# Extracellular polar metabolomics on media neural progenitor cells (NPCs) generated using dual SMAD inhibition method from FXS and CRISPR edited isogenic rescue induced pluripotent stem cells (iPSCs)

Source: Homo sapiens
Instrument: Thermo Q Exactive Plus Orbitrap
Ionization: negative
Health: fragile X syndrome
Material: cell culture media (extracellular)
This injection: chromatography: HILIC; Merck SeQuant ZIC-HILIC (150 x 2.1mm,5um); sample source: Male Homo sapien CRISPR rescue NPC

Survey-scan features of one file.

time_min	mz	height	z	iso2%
7.35	254.882	9.2e5	-	-
7.35	96.968	8.9e5	-	-
7.37	165.039	1.6e6	1	-
7.37	132.867	8.3e5	-	-
7.39	134.046	7.2e6	-	-
7.39	122.975	1.2e6	-	-
7.39	117.018	8.8e5	-	-
7.42	208.934	1.3e7	-	-
7.42	210.931	5.3e6	-	-
7.42	133.013	1.7e6	1	-
7.42	209.934	1.4e6	1	36
7.42	162.838	9.0e5	-	-
7.42	134.894	8.0e5	-	-
7.44	312.908	1.1e6	1	39
7.44	162.841	9.9e5	-	-
7.44	164.839	8.6e5	-	-
7.44	363.023	8.4e5	1	6
7.46	258.921	9.3e5	-	-
7.49	406.903	1.5e6	1	-
7.49	330.919	9.6e5	-	-
7.51	217.048	4.2e7	1	36
7.51	181.071	8.8e6	1	1
7.51	285.046	5.7e6	-	-
7.51	130.888	5.2e6	1	-
7.51	286.912	3.8e6	-	-
7.51	96.968	2.6e6	-	-
7.51	117.018	2.2e6	-	-
7.51	92.927	2.1e6	-	-
7.51	288.909	1.7e6	-	-
7.51	284.049	1.5e6	-	-
7.51	233.924	7.5e5	1	-
7.52	232.924	4.7e6	-	-
7.54	94.924	1.5e6	-	-
7.54	98.966	1.0e6	-	-
7.54	75.007	9.8e5	-	-
7.54	133.049	7.8e5	-	-
7.56	128.891	4.6e6	-	-
7.56	132.885	2.2e6	-	-
7.56	126.935	9.3e5	-	-
7.56	302.066	8.7e5	1	31
